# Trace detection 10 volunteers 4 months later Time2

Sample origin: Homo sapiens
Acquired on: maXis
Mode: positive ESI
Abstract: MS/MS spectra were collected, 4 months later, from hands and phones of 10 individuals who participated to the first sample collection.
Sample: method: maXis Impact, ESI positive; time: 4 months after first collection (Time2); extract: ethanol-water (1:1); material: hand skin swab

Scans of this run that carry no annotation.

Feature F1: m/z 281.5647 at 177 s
| m/z | rel. int. |
|---|---|
| 97.0662 | 23 |
| 99.0766 | 22 |
| 119.0852 | 23 |
| 123.0447 | 22 |
| 126.9672 | 22 |
| 153.0541 | 20 |
| 163.9966 | 25 |
| 173.1012 | 25 |
| 181.0490 | 100 |
| 183.1082 | 42 |
| 201.0128 | 23 |
| 201.1334 | 25 |
| 203.0290 | 22 |
| 207.1044 | 20 |
| 219.0169 | 22 |
| 239.1214 | 24 |
| 245.0690 | 30 |
| 247.2026 | 22 |
| 250.0709 | 29 |
| 256.9598 | 22 |
| 260.1215 | 23 |
| 261.1111 | 20 |
| 262.0349 | 24 |
| 265.1489 | 34 |
| 270.0543 | 53 |
| 270.1247 | 21 |
| 276.0677 | 26 |
| 279.0656 | 35 |

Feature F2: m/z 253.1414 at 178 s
| m/z | rel. int. |
|---|---|
| 103.0540 | 7 |
| 107.0880 | 6 |
| 119.0852 | 10 |
| 137.0588 | 5 |
| 140.1211 | 7 |
| 151.0502 | 10 |
| 151.1089 | 8 |
| 157.0900 | 8 |
| 159.0793 | 6 |
| 165.0253 | 5 |
| 165.0611 | 6 |
| 167.0744 | 8 |
| 169.0327 | 6 |
| 173.1116 | 6 |
| 188.9743 | 8 |
| 190.0977 | 7 |
| 191.1418 | 8 |
| 193.0811 | 8 |
| 196.0570 | 7 |
| 207.0987 | 6 |
| 209.1171 | 7 |
| 219.0610 | 6 |
| 220.0991 | 9 |
| 227.0655 | 5 |
| 235.0824 | 5 |
| 236.1363 | 5 |
| 251.1242 | 8 |
| 253.1411 | 100 |

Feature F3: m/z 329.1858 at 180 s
| m/z | rel. int. |
|---|---|
| 109.0317 | 42 |
| 127.1129 | 42 |
| 127.8882 | 46 |
| 132.0561 | 45 |
| 151.0452 | 43 |
| 153.0871 | 51 |
| 163.0726 | 54 |
| 166.0948 | 41 |
| 168.0094 | 52 |
| 170.1262 | 47 |
| 177.1137 | 47 |
| 181.0509 | 100 |
| 190.1222 | 49 |
| 210.1187 | 52 |
| 211.0739 | 70 |
| 223.0734 | 42 |
| 231.1229 | 45 |
| 232.1286 | 42 |
| 249.0960 | 42 |
| 253.0094 | 71 |
| 254.0724 | 44 |
| 262.1249 | 41 |
| 277.0439 | 57 |
| 283.1223 | 66 |
| 286.0501 | 48 |
| 298.0831 | 43 |
| 301.1321 | 57 |
| 313.1507 | 46 |

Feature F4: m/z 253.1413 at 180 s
| m/z | rel. int. |
|---|---|
| 95.0531 | 17 |
| 127.1106 | 19 |
| 131.0631 | 23 |
| 136.0076 | 18 |
| 144.9802 | 20 |
| 155.0709 | 16 |
| 158.9939 | 18 |
| 173.0984 | 15 |
| 175.1100 | 22 |
| 175.1284 | 19 |
| 185.1552 | 26 |
| 187.1020 | 29 |
| 189.1274 | 16 |
| 191.1059 | 16 |
| 192.0701 | 23 |
| 193.0616 | 22 |
| 203.0941 | 22 |
| 216.1105 | 19 |
| 217.0829 | 15 |
| 219.1316 | 16 |
| 222.0876 | 18 |
| 223.1299 | 18 |
| 235.1422 | 19 |
| 237.1556 | 22 |
| 246.1271 | 27 |
| 246.9646 | 17 |
| 248.0116 | 17 |
| 253.1421 | 100 |

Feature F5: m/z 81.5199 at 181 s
| m/z | rel. int. |
|---|---|
| 79.0203 | 100 |
| 79.5147 | 79 |

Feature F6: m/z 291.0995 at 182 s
| m/z | rel. int. |
|---|---|
| 109.0628 | 49 |
| 118.0729 | 37 |
| 123.0463 | 37 |
| 137.0623 | 50 |
| 145.0520 | 48 |
| 156.0240 | 47 |
| 157.1247 | 35 |
| 158.8859 | 46 |
| 180.1095 | 39 |
| 193.0808 | 43 |
| 204.1391 | 55 |
| 208.9701 | 56 |
| 214.0468 | 46 |
| 214.0847 | 43 |
| 225.0365 | 34 |
| 234.0427 | 37 |
| 240.0700 | 36 |
| 254.1851 | 41 |
| 256.1498 | 46 |
| 257.0137 | 46 |
| 260.0538 | 37 |
| 261.0457 | 58 |
| 267.0877 | 49 |
| 272.1037 | 44 |
| 281.1166 | 41 |
| 282.0952 | 100 |
| 289.2161 | 43 |
| 291.0988 | 36 |

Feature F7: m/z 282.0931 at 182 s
| m/z | rel. int. |
|---|---|
| 114.0915 | 68 |
| 123.0419 | 79 |
| 123.0883 | 67 |
| 148.0249 | 64 |
| 151.1112 | 79 |
| 183.0972 | 73 |
| 191.0233 | 75 |
| 191.0756 | 67 |
| 199.0078 | 74 |
| 199.1314 | 69 |
| 200.0142 | 62 |
| 201.0118 | 60 |
| 204.0794 | 84 |
| 208.8090 | 80 |
| 209.0794 | 79 |
| 234.0975 | 86 |
| 241.1350 | 64 |
| 245.1397 | 83 |
| 247.2586 | 61 |
| 251.1292 | 68 |
| 252.0827 | 73 |
| 260.0538 | 84 |
| 264.1619 | 69 |
| 265.1481 | 75 |
| 265.7688 | 92 |
| 266.1453 | 71 |
| 270.0590 | 71 |
| 273.1269 | 100 |

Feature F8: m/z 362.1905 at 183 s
| m/z | rel. int. |
|---|---|
| 83.0457 | 12 |
| 89.0608 | 25 |
| 102.0691 | 13 |
| 131.0494 | 14 |
| 133.0855 | 14 |
| 137.0602 | 23 |
| 145.9859 | 11 |
| 147.0676 | 13 |
| 151.0843 | 11 |
| 155.0969 | 12 |
| 157.9641 | 13 |
| 163.0767 | 30 |
| 171.0880 | 12 |
| 220.0074 | 12 |
| 221.1151 | 13 |
| 225.1082 | 11 |
| 226.9723 | 14 |
| 227.0563 | 13 |
| 233.0725 | 21 |
| 244.0675 | 12 |
| 245.0760 | 14 |
| 245.1414 | 12 |
| 308.0717 | 13 |
| 310.1081 | 11 |
| 328.1543 | 23 |
| 335.9832 | 11 |
| 360.6767 | 14 |
| 362.1909 | 100 |

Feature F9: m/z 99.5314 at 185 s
| m/z | rel. int. |
|---|---|
| 83.0856 | 64 |
| 97.0132 | 100 |

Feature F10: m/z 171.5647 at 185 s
| m/z | rel. int. |
|---|---|
| 83.0892 | 21 |
| 88.9528 | 25 |
| 99.9759 | 20 |
| 103.0559 | 12 |
| 105.0312 | 16 |
| 109.1086 | 21 |
| 115.0754 | 28 |
| 122.0198 | 14 |
| 127.0187 | 19 |
| 131.0002 | 9 |
| 132.0044 | 47 |
| 133.1310 | 9 |
| 133.9774 | 12 |
| 135.0877 | 20 |
| 141.0555 | 29 |
| 145.0593 | 18 |
| 146.0654 | 30 |
| 149.0214 | 18 |
| 150.0153 | 59 |
| 153.0880 | 62 |
| 154.0897 | 22 |
| 155.0664 | 51 |
| 160.0590 | 66 |
| 160.1101 | 21 |
| 161.0634 | 24 |
| 162.0779 | 13 |
| 169.0613 | 100 |
| 169.0947 | 8 |

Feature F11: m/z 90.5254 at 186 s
| m/z | rel. int. |
|---|---|
| 79.0178 | 100 |
| 88.0073 | 31 |
| 88.0247 | 55 |
| 88.9584 | 35 |
| 89.0053 | 53 |

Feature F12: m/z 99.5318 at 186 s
| m/z | rel. int. |
|---|---|
| 79.0008 | 100 |
| 88.0036 | 33 |
| 88.0260 | 19 |
| 97.0092 | 77 |

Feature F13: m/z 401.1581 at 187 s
| m/z | rel. int. |
|---|---|
| 167.0687 | 62 |
| 184.0439 | 52 |
| 187.0775 | 46 |
| 189.0891 | 45 |
| 191.0014 | 58 |
| 193.0423 | 51 |
| 198.0937 | 49 |
| 217.0868 | 100 |
| 253.0506 | 52 |
| 259.0792 | 44 |
| 281.0758 | 45 |
| 286.1512 | 47 |
| 310.0576 | 49 |
| 310.0863 | 70 |
| 315.0857 | 57 |
| 319.0915 | 45 |
| 337.1241 | 43 |
| 340.0596 | 48 |
| 340.1880 | 52 |
| 354.2013 | 48 |
| 365.1176 | 45 |
| 371.1766 | 49 |
| 383.1492 | 81 |
| 383.1994 | 45 |
| 393.2119 | 50 |
| 395.2272 | 79 |
| 399.2017 | 83 |
| 399.2432 | 49 |

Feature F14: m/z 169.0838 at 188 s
| m/z | rel. int. |
|---|---|
| 97.9900 | 33 |
| 111.0799 | 11 |
| 120.0514 | 34 |
| 123.1193 | 49 |
| 124.9946 | 42 |
| 126.0627 | 32 |
| 126.9918 | 42 |
| 127.0164 | 26 |
| 127.0366 | 45 |
| 133.0644 | 25 |
| 141.0555 | 16 |
| 143.1051 | 34 |
| 146.0558 | 49 |
| 153.0872 | 39 |
| 159.0466 | 43 |
| 169.0811 | 100 |

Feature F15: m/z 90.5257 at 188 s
| m/z | rel. int. |
|---|---|
| 79.0181 | 100 |
| 80.0214 | 26 |
| 85.9564 | 37 |
| 88.0263 | 93 |

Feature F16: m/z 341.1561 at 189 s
| m/z | rel. int. |
|---|---|
| 105.0333 | 19 |
| 123.0399 | 20 |
| 133.0875 | 21 |
| 163.0779 | 17 |
| 170.0615 | 21 |
| 171.1273 | 19 |
| 181.0431 | 16 |
| 192.0317 | 17 |
| 198.7976 | 21 |
| 207.0071 | 18 |
| 220.0933 | 22 |
| 221.1279 | 18 |
| 227.0596 | 18 |
| 227.1885 | 18 |
| 243.1205 | 21 |
| 245.1105 | 16 |
| 254.0617 | 17 |
| 258.1704 | 18 |
| 279.1883 | 19 |
| 281.0637 | 23 |
| 283.1328 | 20 |
| 285.0818 | 19 |
| 288.9458 | 21 |
| 291.2780 | 17 |
| 311.0906 | 20 |
| 319.0673 | 18 |
| 339.1794 | 16 |
| 341.1572 | 100 |

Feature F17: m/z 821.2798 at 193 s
| m/z | rel. int. |
|---|---|
| 165.0738 | 4 |
| 185.0198 | 5 |
| 243.0241 | 4 |
| 266.0967 | 5 |
| 267.0358 | 5 |
| 303.0844 | 4 |
| 325.0566 | 6 |
| 326.0549 | 7 |
| 326.0801 | 5 |
| 331.1032 | 4 |
| 337.0484 | 4 |
| 374.1734 | 4 |
| 415.1198 | 5 |
| 451.2531 | 4 |
| 483.1140 | 5 |
| 487.1163 | 5 |
| 489.1077 | 6 |
| 515.1417 | 8 |
| 519.3117 | 5 |
| 602.6558 | 6 |
| 630.2767 | 4 |
| 633.1788 | 100 |
| 634.1824 | 34 |
| 634.2652 | 4 |
| 635.1846 | 15 |
| 707.7325 | 4 |
| 818.4164 | 4 |
| 819.4396 | 4 |

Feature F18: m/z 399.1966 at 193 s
| m/z | rel. int. |
|---|---|
| 161.0281 | 36 |
| 171.0673 | 39 |
| 181.0510 | 43 |
| 184.0735 | 39 |
| 185.0604 | 37 |
| 195.0939 | 40 |
| 210.1053 | 43 |
| 211.0945 | 100 |
| 212.0947 | 38 |
| 231.0655 | 36 |
| 235.7754 | 36 |
| 250.1400 | 44 |
| 259.0685 | 36 |
| 281.0134 | 38 |
| 283.0623 | 49 |
| 289.0876 | 45 |
| 306.1013 | 46 |
| 306.1327 | 47 |
| 318.2251 | 40 |
| 339.0987 | 38 |
| 344.6774 | 64 |
| 345.1579 | 38 |
| 350.0707 | 43 |
| 380.2070 | 37 |
| 383.1475 | 37 |
| 390.7216 | 41 |
| 397.2111 | 65 |
| 399.1909 | 55 |

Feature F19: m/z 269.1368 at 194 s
| m/z | rel. int. |
|---|---|
| 97.1034 | 11 |
| 99.0369 | 14 |
| 109.0650 | 19 |
| 125.0993 | 16 |
| 126.0627 | 17 |
| 133.0690 | 12 |
| 149.0900 | 14 |
| 158.9914 | 13 |
| 159.1245 | 17 |
| 163.1464 | 17 |
| 168.9162 | 12 |
| 179.0349 | 14 |
| 188.0534 | 19 |
| 209.0508 | 13 |
| 211.0945 | 17 |
| 219.0963 | 15 |
| 221.1485 | 15 |
| 222.1401 | 23 |
| 227.0684 | 12 |
| 228.0649 | 14 |
| 230.1106 | 12 |
| 241.1074 | 17 |
| 247.0586 | 15 |
| 247.1399 | 13 |
| 250.1549 | 15 |
| 251.1136 | 12 |
| 267.1270 | 11 |
| 269.1377 | 100 |

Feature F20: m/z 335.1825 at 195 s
| m/z | rel. int. |
|---|---|
| 93.0728 | 31 |
| 123.0420 | 34 |
| 151.0111 | 35 |
| 157.1249 | 38 |
| 162.0678 | 34 |
| 163.0218 | 31 |
| 163.1184 | 29 |
| 170.0510 | 33 |
| 197.1285 | 27 |
| 202.1055 | 29 |
| 203.0856 | 39 |
| 211.1047 | 31 |
| 219.1111 | 37 |
| 222.1114 | 31 |
| 224.1359 | 27 |
| 227.1794 | 26 |
| 249.1118 | 29 |
| 257.0874 | 27 |
| 259.0793 | 29 |
| 261.8383 | 42 |
| 268.0972 | 28 |
| 277.1732 | 26 |
| 283.2063 | 33 |
| 303.1281 | 28 |
| 319.1773 | 27 |
| 328.1715 | 28 |
| 333.2857 | 30 |
| 335.1831 | 100 |

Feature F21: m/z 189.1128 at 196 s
| m/z | rel. int. |
|---|---|
| 93.0670 | 41 |
| 97.1122 | 53 |
| 98.1102 | 34 |
| 99.0788 | 45 |
| 107.0871 | 43 |
| 111.0757 | 38 |
| 117.9757 | 36 |
| 121.9692 | 61 |
| 125.0961 | 38 |
| 125.9845 | 33 |
| 126.9828 | 40 |
| 130.0853 | 46 |
| 135.0762 | 44 |
| 143.0361 | 27 |
| 143.1147 | 68 |
| 147.1088 | 25 |
| 147.9258 | 29 |
| 148.0251 | 32 |
| 153.0926 | 48 |
| 159.0843 | 67 |
| 165.9623 | 35 |
| 166.9998 | 31 |
| 171.1063 | 95 |
| 173.1220 | 39 |
| 184.1222 | 59 |
| 187.0312 | 17 |
| 189.1149 | 100 |

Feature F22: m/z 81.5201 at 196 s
| m/z | rel. int. |
|---|---|
| 75.6617 | 3 |
| 79.0179 | 100 |
| 80.0106 | 36 |

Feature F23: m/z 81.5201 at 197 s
| m/z | rel. int. |
|---|---|
| 77.0337 | 23 |
| 79.0026 | 100 |
| 79.0159 | 93 |

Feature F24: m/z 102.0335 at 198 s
| m/z | rel. int. |
|---|---|
| 79.0178 | 100 |
| 82.0241 | 19 |
| 84.0517 | 16 |
| 87.9196 | 17 |
| 88.0231 | 75 |
| 92.9479 | 14 |
| 97.0297 | 46 |
| 100.0325 | 36 |

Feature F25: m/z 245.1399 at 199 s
| m/z | rel. int. |
|---|---|
| 107.9682 | 16 |
| 115.9610 | 18 |
| 121.1001 | 29 |
| 125.0636 | 33 |
| 126.9693 | 26 |
| 136.0448 | 23 |
| 171.1037 | 24 |
| 173.0932 | 17 |
| 178.1172 | 30 |
| 181.1180 | 24 |
| 184.1664 | 26 |
| 203.1111 | 17 |
| 204.7852 | 18 |
| 205.1322 | 100 |
| 206.1374 | 20 |
| 209.1213 | 25 |
| 212.0629 | 19 |
| 212.1469 | 35 |
| 219.1345 | 15 |
| 220.0636 | 26 |
| 221.0863 | 14 |
| 225.0515 | 33 |
| 227.1283 | 28 |
| 228.1283 | 18 |
| 229.1394 | 24 |
| 229.1816 | 26 |
| 234.0976 | 15 |
| 245.1417 | 48 |

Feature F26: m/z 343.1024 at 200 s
| m/z | rel. int. |
|---|---|
| 114.0912 | 35 |
| 137.0603 | 37 |
| 161.0988 | 49 |
| 163.0748 | 100 |
| 167.0718 | 37 |
| 181.0456 | 63 |
| 182.0565 | 35 |
| 182.1131 | 35 |
| 188.0588 | 38 |
| 203.1084 | 39 |
| 221.0864 | 42 |
| 231.1079 | 42 |
| 255.1668 | 38 |
| 260.1118 | 35 |
| 273.1654 | 35 |
| 281.1136 | 39 |
| 287.0913 | 37 |
| 289.0878 | 38 |
| 294.9202 | 42 |
| 304.1199 | 39 |
| 305.9865 | 44 |
| 310.0733 | 37 |
| 323.1184 | 40 |
| 324.0958 | 39 |
| 327.1592 | 72 |
| 341.1684 | 53 |
| 341.2147 | 38 |
| 341.2748 | 36 |

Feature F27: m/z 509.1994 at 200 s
| m/z | rel. int. |
|---|---|
| 95.0532 | 14 |
| 155.0735 | 17 |
| 177.0524 | 30 |
| 181.0509 | 100 |
| 182.0519 | 47 |
| 183.0732 | 19 |
| 186.0663 | 14 |
| 189.0947 | 16 |
| 192.0840 | 13 |
| 195.0634 | 15 |
| 199.0575 | 15 |
| 199.1239 | 16 |
| 263.1055 | 16 |
| 325.0914 | 25 |
| 326.0960 | 18 |
| 331.0948 | 17 |
| 339.0967 | 20 |
| 343.1036 | 30 |
| 344.1061 | 13 |
| 345.1013 | 18 |
| 357.1365 | 13 |
| 386.0583 | 15 |
| 406.2270 | 16 |
| 450.2822 | 16 |
| 467.4487 | 20 |
| 506.6950 | 22 |
| 507.2225 | 22 |
| 507.2650 | 15 |

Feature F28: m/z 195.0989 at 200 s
| m/z | rel. int. |
|---|---|
| 97.9939 | 16 |
| 98.0984 | 18 |
| 108.9611 | 15 |
| 127.0456 | 20 |
| 132.0974 | 12 |
| 133.0621 | 14 |
| 135.0485 | 20 |
| 136.0735 | 23 |
| 138.0719 | 20 |
| 147.0171 | 24 |
| 152.9592 | 20 |
| 162.9863 | 14 |
| 167.0770 | 19 |
| 167.1130 | 22 |
| 170.7993 | 7 |
| 170.9502 | 17 |
| 171.0023 | 26 |
| 173.0723 | 25 |
| 174.0503 | 21 |
| 175.0442 | 19 |
| 176.0811 | 26 |
| 177.1703 | 19 |
| 195.0975 | 100 |

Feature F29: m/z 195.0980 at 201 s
| m/z | rel. int. |
|---|---|
| 90.9707 | 5 |
| 107.0848 | 28 |
| 110.0085 | 16 |
| 130.0171 | 22 |
| 137.0587 | 19 |
| 138.0671 | 31 |
| 149.0209 | 55 |
| 149.0972 | 13 |
| 151.0354 | 23 |
| 153.0526 | 18 |
| 153.9428 | 21 |
| 162.0347 | 26 |
| 162.9887 | 19 |
| 164.0602 | 27 |
| 172.9753 | 14 |
| 177.1013 | 20 |
| 182.9734 | 16 |
| 187.1727 | 21 |
| 195.0981 | 100 |

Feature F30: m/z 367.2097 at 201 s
| m/z | rel. int. |
|---|---|
| 147.1159 | 10 |
| 152.9837 | 9 |
| 167.0807 | 9 |
| 177.0537 | 10 |
| 194.0583 | 11 |
| 207.1043 | 11 |
| 216.1251 | 9 |
| 233.0954 | 11 |
| 237.1525 | 10 |
| 241.1320 | 9 |
| 251.1239 | 33 |
| 252.1344 | 9 |
| 257.2308 | 10 |
| 271.0674 | 10 |
| 275.1160 | 14 |
| 279.1846 | 10 |
| 301.1664 | 11 |
| 309.1777 | 11 |
| 335.0645 | 10 |
| 337.2137 | 10 |
| 343.0973 | 20 |
| 344.0826 | 10 |
| 349.1143 | 11 |
| 349.1950 | 11 |
| 357.1701 | 10 |
| 365.1275 | 12 |
| 365.1902 | 28 |
| 367.2058 | 100 |

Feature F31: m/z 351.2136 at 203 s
| m/z | rel. int. |
|---|---|
| 111.0798 | 8 |
| 135.0506 | 10 |
| 141.0956 | 10 |
| 175.0361 | 10 |
| 187.0229 | 8 |
| 191.0701 | 8 |
| 192.0893 | 9 |
| 205.0414 | 9 |
| 209.0621 | 7 |
| 214.1371 | 9 |
| 221.0536 | 9 |
| 224.0106 | 8 |
| 235.0882 | 8 |
| 249.1838 | 9 |
| 250.0863 | 8 |
| 251.1670 | 8 |
| 271.0574 | 9 |
| 283.0855 | 8 |
| 298.0796 | 8 |
| 301.0626 | 8 |
| 322.7175 | 10 |
| 325.0205 | 8 |
| 329.0659 | 10 |
| 330.0848 | 8 |
| 341.0948 | 9 |
| 342.1655 | 8 |
| 348.0774 | 9 |
| 351.2143 | 100 |

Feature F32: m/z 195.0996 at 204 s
| m/z | rel. int. |
|---|---|
| 81.0089 | 10 |
| 81.0375 | 16 |
| 93.0747 | 14 |
| 121.0675 | 13 |
| 123.0575 | 10 |
| 131.0905 | 14 |
| 134.0419 | 14 |
| 135.0484 | 15 |
| 137.1287 | 9 |
| 138.0672 | 15 |
| 149.0219 | 15 |
| 149.0948 | 12 |
| 151.0037 | 16 |
| 162.0450 | 13 |
| 162.0627 | 18 |
| 164.0577 | 14 |
| 164.9895 | 18 |
| 165.0150 | 9 |
| 172.9807 | 8 |
| 174.0660 | 16 |
| 177.1014 | 16 |
| 178.9976 | 12 |
| 182.0620 | 14 |
| 185.0956 | 20 |
| 195.0988 | 100 |

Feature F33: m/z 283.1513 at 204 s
| m/z | rel. int. |
|---|---|
| 81.0375 | 8 |
| 89.0636 | 7 |
| 97.1034 | 7 |
| 111.1156 | 7 |
| 139.0770 | 6 |
| 140.0504 | 9 |
| 151.0697 | 9 |
| 155.1085 | 6 |
| 165.0355 | 9 |
| 205.0901 | 7 |
| 213.0988 | 6 |
| 214.0557 | 8 |
| 219.0992 | 8 |
| 223.1091 | 9 |
| 223.1329 | 12 |
| 225.0635 | 8 |
| 225.1143 | 6 |
| 229.1545 | 8 |
| 235.0823 | 7 |
| 237.0454 | 8 |
| 242.0602 | 9 |
| 251.0978 | 9 |
| 263.0984 | 10 |
| 265.1432 | 7 |
| 265.1820 | 6 |
| 267.1465 | 6 |
| 281.1302 | 8 |
| 283.1533 | 100 |

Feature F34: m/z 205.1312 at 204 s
| m/z | rel. int. |
|---|---|
| 103.0499 | 26 |
| 104.9904 | 27 |
| 108.1378 | 14 |
| 133.0461 | 10 |
| 133.0621 | 32 |
| 135.0484 | 17 |
| 145.0038 | 28 |
| 148.0154 | 37 |
| 157.0201 | 22 |
| 163.0320 | 28 |
| 164.0424 | 9 |
| 169.0195 | 25 |
| 174.0687 | 27 |
| 175.1127 | 23 |
| 178.0376 | 33 |
| 178.1253 | 27 |
| 179.1254 | 17 |
| 181.1796 | 19 |
| 184.0993 | 35 |
| 185.0605 | 26 |
| 187.0694 | 23 |
| 189.0700 | 23 |
| 192.0702 | 38 |
| 194.1028 | 37 |
| 194.8411 | 32 |
| 195.0936 | 40 |
| 199.0304 | 21 |
| 205.1310 | 100 |

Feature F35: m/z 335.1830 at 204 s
| m/z | rel. int. |
|---|---|
| 99.0666 | 11 |
| 99.0805 | 14 |
| 101.0735 | 16 |
| 156.0714 | 13 |
| 169.0455 | 10 |
| 171.0126 | 12 |
| 173.0880 | 10 |
| 176.1175 | 12 |
| 192.0040 | 10 |
| 204.0568 | 17 |
| 221.0791 | 17 |
| 229.9717 | 11 |
| 235.0975 | 12 |
| 262.0831 | 10 |
| 263.1732 | 11 |
| 267.1953 | 10 |
| 279.1216 | 10 |
| 286.1041 | 12 |
| 289.1283 | 17 |
| 301.1423 | 12 |
| 309.2397 | 10 |
| 315.1580 | 13 |
| 316.1905 | 14 |
| 317.1751 | 10 |
| 318.2038 | 10 |
| 326.1035 | 16 |
| 327.1592 | 12 |
| 335.1852 | 100 |

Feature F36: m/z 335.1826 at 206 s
| m/z | rel. int. |
|---|---|
| 90.9763 | 9 |
| 107.0559 | 10 |
| 137.0632 | 14 |
| 152.0987 | 10 |
| 161.9941 | 9 |
| 167.0720 | 26 |
| 167.1024 | 7 |
| 173.0878 | 8 |
| 176.0803 | 9 |
| 181.0722 | 8 |
| 183.0756 | 9 |
| 203.0768 | 8 |
| 214.0555 | 11 |
| 218.9870 | 10 |
| 221.0825 | 8 |
| 227.1371 | 9 |
| 229.1241 | 9 |
| 263.1212 | 8 |
| 273.1518 | 9 |
| 283.1021 | 8 |
| 285.2526 | 9 |
| 302.1063 | 11 |
| 307.1151 | 10 |
| 315.1116 | 8 |
| 319.1875 | 10 |
| 326.1011 | 12 |
| 326.6873 | 11 |
| 335.1828 | 100 |

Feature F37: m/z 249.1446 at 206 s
| m/z | rel. int. |
|---|---|
| 81.0697 | 28 |
| 111.0777 | 18 |
| 123.0816 | 19 |
| 125.0991 | 25 |
| 127.1083 | 29 |
| 137.0563 | 20 |
| 141.0506 | 37 |
| 149.1335 | 23 |
| 155.0509 | 29 |
| 159.0012 | 17 |
| 175.1151 | 28 |
| 181.0802 | 16 |
| 191.0232 | 33 |
| 197.1003 | 27 |
| 202.0571 | 29 |
| 204.0934 | 19 |
| 205.0157 | 22 |
| 205.0804 | 29 |
| 207.1413 | 22 |
| 222.1556 | 6 |
| 230.1404 | 21 |
| 234.0852 | 22 |
| 237.1248 | 38 |
| 247.0832 | 18 |
| 249.1471 | 100 |

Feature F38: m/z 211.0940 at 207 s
| m/z | rel. int. |
|---|---|
| 85.1004 | 31 |
| 86.0892 | 22 |
| 95.0899 | 45 |
| 105.0351 | 50 |
| 109.0606 | 39 |
| 125.9878 | 100 |
| 126.0469 | 55 |
| 129.0543 | 38 |
| 131.0038 | 51 |
| 139.0087 | 45 |
| 142.9550 | 34 |
| 147.0241 | 53 |
| 149.0589 | 39 |
| 150.0171 | 55 |
| 150.0683 | 33 |
| 153.0862 | 34 |
| 163.1105 | 40 |
| 170.9552 | 39 |
| 177.0456 | 50 |
| 178.0613 | 48 |
| 183.0837 | 41 |
| 187.0256 | 28 |
| 187.0746 | 13 |
| 188.0749 | 40 |
| 193.0890 | 13 |
| 193.1250 | 60 |
| 194.0305 | 38 |
| 195.1243 | 53 |

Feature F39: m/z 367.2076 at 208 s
| m/z | rel. int. |
|---|---|
| 105.0862 | 23 |
| 109.0960 | 18 |
| 149.1506 | 18 |
| 151.0353 | 22 |
| 151.0794 | 18 |
| 194.1248 | 16 |
| 195.0965 | 16 |
| 203.0287 | 20 |
| 219.0372 | 20 |
| 268.0838 | 17 |
| 295.1181 | 16 |
| 301.8781 | 16 |
| 303.0896 | 20 |
| 304.0759 | 22 |
| 306.2125 | 18 |
| 307.1919 | 18 |
| 308.1659 | 22 |
| 310.1991 | 20 |
| 325.0779 | 17 |
| 326.0618 | 21 |
| 340.1436 | 18 |
| 342.0366 | 21 |
| 347.2239 | 16 |
| 349.1676 | 18 |
| 365.1478 | 24 |
| 365.1998 | 71 |
| 365.2727 | 21 |
| 367.2124 | 100 |

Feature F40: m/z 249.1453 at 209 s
| m/z | rel. int. |
|---|---|
| 146.9349 | 8 |
| 149.0388 | 9 |
| 157.0997 | 11 |
| 161.0987 | 11 |
| 166.8427 | 10 |
| 179.0320 | 9 |
| 183.0945 | 6 |
| 185.1063 | 10 |
| 190.0782 | 11 |
| 197.0138 | 7 |
| 204.0480 | 9 |
| 207.0641 | 7 |
| 207.0956 | 10 |
| 210.0820 | 7 |
| 216.1074 | 8 |
| 219.1020 | 10 |
| 221.1203 | 14 |
| 227.0674 | 10 |
| 227.1162 | 8 |
| 228.0920 | 9 |
| 228.1191 | 7 |
| 230.1180 | 8 |
| 233.0785 | 10 |
| 237.1065 | 9 |
| 238.1096 | 8 |
| 243.1790 | 8 |
| 247.0852 | 10 |
| 249.1452 | 100 |

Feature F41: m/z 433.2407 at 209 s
| m/z | rel. int. |
|---|---|
| 157.0898 | 15 |
| 165.0532 | 14 |
| 170.1261 | 14 |
| 171.0671 | 13 |
| 184.1571 | 14 |
| 194.1359 | 16 |
| 199.0948 | 12 |
| 235.1034 | 14 |
| 241.1442 | 15 |
| 243.1169 | 14 |
| 255.0629 | 12 |
| 262.1054 | 14 |
| 291.0907 | 13 |
| 293.1078 | 14 |
| 318.1147 | 14 |
| 319.0988 | 12 |
| 330.1318 | 12 |
| 332.9947 | 12 |
| 333.1291 | 12 |
| 367.2145 | 13 |
| 386.0930 | 14 |
| 393.3023 | 14 |
| 394.3055 | 12 |
| 415.9430 | 13 |
| 421.1384 | 17 |
| 421.2037 | 12 |
| 431.2331 | 16 |
| 433.2421 | 100 |

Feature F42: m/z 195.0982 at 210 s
| m/z | rel. int. |
|---|---|
| 84.9316 | 63 |
| 124.0440 | 51 |
| 127.0500 | 59 |
| 130.0148 | 100 |
| 130.1056 | 21 |
| 130.9697 | 62 |
| 133.0895 | 51 |
| 136.0702 | 62 |
| 155.1377 | 52 |
| 162.8337 | 29 |
| 163.0754 | 56 |
| 163.1030 | 23 |
| 170.9734 | 39 |
| 172.0368 | 35 |
| 173.0564 | 56 |
| 177.1145 | 50 |
| 178.1224 | 36 |
| 187.0828 | 18 |
| 190.9820 | 52 |

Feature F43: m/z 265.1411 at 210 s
| m/z | rel. int. |
|---|---|
| 105.0698 | 28 |
| 121.0258 | 26 |
| 133.0299 | 25 |
| 138.9806 | 31 |
| 139.1073 | 25 |
| 154.0909 | 20 |
| 154.9890 | 19 |
| 161.0279 | 25 |
| 164.0856 | 32 |
| 173.0590 | 29 |
| 179.1146 | 26 |
| 187.1182 | 20 |
| 190.1331 | 17 |
| 196.0930 | 23 |
| 200.9215 | 30 |
| 201.0428 | 31 |
| 205.1526 | 19 |
| 217.0945 | 19 |
| 223.1000 | 21 |
| 223.1951 | 26 |
| 241.1999 | 25 |
| 244.2385 | 24 |
| 247.1678 | 22 |
| 249.0110 | 19 |
| 249.1399 | 23 |
| 253.1169 | 31 |
| 255.1283 | 23 |
| 265.1387 | 100 |

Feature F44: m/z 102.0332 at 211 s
| m/z | rel. int. |
|---|---|
| 79.0175 | 75 |
| 79.0538 | 4 |
| 80.0188 | 10 |
| 84.9620 | 15 |
| 88.0224 | 100 |
| 88.0764 | 2 |
| 91.0124 | 8 |
| 91.0285 | 26 |
| 91.9890 | 1 |
| 97.0292 | 40 |
| 98.8942 | 16 |
| 100.0077 | 15 |
| 100.0321 | 30 |

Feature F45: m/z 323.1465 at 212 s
| m/z | rel. int. |
|---|---|
| 95.0473 | 5 |
| 121.0368 | 4 |
| 163.0730 | 4 |
| 167.0742 | 5 |
| 182.0914 | 4 |
| 193.0864 | 5 |
| 195.1049 | 4 |
| 205.1042 | 5 |
| 207.1701 | 4 |
| 208.1107 | 4 |
| 210.9050 | 4 |
| 215.0321 | 4 |
| 216.0226 | 6 |
| 219.0313 | 4 |
| 221.9807 | 6 |
| 225.1350 | 5 |
| 229.0941 | 5 |
| 237.0207 | 5 |
| 251.1733 | 5 |
| 255.1506 | 4 |
| 263.0052 | 5 |
| 280.0798 | 5 |
| 290.0696 | 12 |
| 290.1374 | 5 |
| 291.1111 | 6 |
| 294.2538 | 5 |
| 299.0872 | 5 |
| 323.1480 | 100 |

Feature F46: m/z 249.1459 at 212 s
| m/z | rel. int. |
|---|---|
| 89.0278 | 13 |
| 105.0699 | 13 |
| 115.9652 | 12 |
| 153.1290 | 14 |
| 154.0564 | 12 |
| 156.0961 | 14 |
| 165.0711 | 9 |
| 166.9225 | 8 |
| 173.0591 | 10 |
| 179.0027 | 13 |
| 180.0668 | 11 |
| 191.1581 | 4 |
| 192.1114 | 14 |
| 198.0712 | 10 |
| 199.0471 | 18 |
| 202.0600 | 8 |
| 207.1414 | 8 |
| 209.0766 | 12 |
| 218.1074 | 13 |
| 223.0376 | 11 |
| 225.0574 | 8 |
| 227.1282 | 11 |
| 228.1371 | 9 |
| 239.1181 | 12 |
| 240.1255 | 13 |
| 241.1134 | 10 |
| 245.1040 | 10 |
| 249.1469 | 100 |

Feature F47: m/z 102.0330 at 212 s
| m/z | rel. int. |
|---|---|
| 79.0182 | 78 |
| 81.8691 | 3 |
| 84.9619 | 12 |
| 88.0235 | 100 |
| 88.9284 | 4 |
| 92.0063 | 3 |
| 93.8712 | 16 |
| 97.0297 | 57 |
| 100.0339 | 17 |
| 102.0321 | 17 |

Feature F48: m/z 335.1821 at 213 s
| m/z | rel. int. |
|---|---|
| 87.0057 | 11 |
| 89.0391 | 10 |
| 107.0478 | 12 |
| 111.0819 | 14 |
| 113.0603 | 14 |
| 137.0610 | 12 |
| 141.0861 | 12 |
| 149.0583 | 10 |
| 151.1063 | 12 |
| 165.0507 | 14 |
| 170.0587 | 11 |
| 177.1066 | 15 |
| 188.0614 | 12 |
| 192.0479 | 14 |
| 205.0814 | 10 |
| 206.1258 | 12 |
| 208.9845 | 12 |
| 247.0959 | 10 |
| 266.0783 | 10 |
| 267.1560 | 11 |
| 276.1600 | 10 |
| 277.1100 | 11 |
| 298.1311 | 9 |
| 299.1147 | 12 |
| 314.7021 | 12 |
| 317.1855 | 9 |
| 333.1590 | 10 |
| 335.1802 | 100 |

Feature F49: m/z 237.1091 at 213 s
| m/z | rel. int. |
|---|---|
| 75.9718 | 2 |
| 95.0841 | 14 |
| 107.0869 | 20 |
| 113.9827 | 7 |
| 123.0971 | 5 |
| 131.0859 | 21 |
| 171.9925 | 13 |
| 179.1119 | 14 |
| 181.0884 | 18 |
| 186.0661 | 17 |
| 190.9986 | 19 |
| 192.1528 | 16 |
| 194.0638 | 17 |
| 202.0714 | 21 |
| 210.0850 | 9 |
| 211.1363 | 12 |
| 214.0468 | 17 |
| 215.8121 | 6 |
| 215.9524 | 5 |
| 217.0447 | 5 |
| 229.1272 | 13 |
| 233.9362 | 15 |
| 237.1108 | 100 |

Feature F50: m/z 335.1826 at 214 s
| m/z | rel. int. |
|---|---|
| 114.0932 | 55 |
| 135.0437 | 68 |
| 135.0784 | 63 |
| 137.0609 | 53 |
| 151.1161 | 59 |
| 157.0948 | 59 |
| 161.0936 | 60 |
| 163.1106 | 65 |
| 179.0720 | 65 |
| 182.0512 | 69 |
| 187.0257 | 56 |
| 211.0814 | 53 |
| 211.1334 | 52 |
| 221.1631 | 64 |
| 225.0902 | 100 |
| 231.0744 | 68 |
| 235.1279 | 59 |
| 236.1330 | 55 |
| 265.0749 | 60 |
| 299.1939 | 63 |
| 303.0481 | 77 |
| 304.8941 | 59 |
| 314.0881 | 77 |
| 314.1304 | 64 |
| 317.1728 | 75 |
| 319.1866 | 69 |
| 327.1625 | 67 |
| 333.2018 | 60 |

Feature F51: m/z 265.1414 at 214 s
| m/z | rel. int. |
|---|---|
| 93.0650 | 84 |
| 107.0869 | 87 |
| 109.0981 | 70 |
| 116.0574 | 78 |
| 121.0653 | 68 |
| 121.0937 | 75 |
| 131.0130 | 79 |
| 153.0896 | 83 |
| 165.0533 | 83 |
| 166.0673 | 68 |
| 178.1623 | 98 |
| 185.1172 | 68 |
| 187.1086 | 84 |
| 190.0947 | 95 |
| 191.0811 | 97 |
| 193.0283 | 84 |
| 196.0875 | 90 |
| 201.1268 | 83 |
| 205.0842 | 67 |
| 205.1270 | 70 |
| 215.0672 | 100 |
| 217.0711 | 68 |
| 223.1506 | 83 |
| 229.1122 | 78 |
| 236.1116 | 78 |
| 247.1256 | 81 |
| 249.1116 | 78 |
| 249.1407 | 97 |
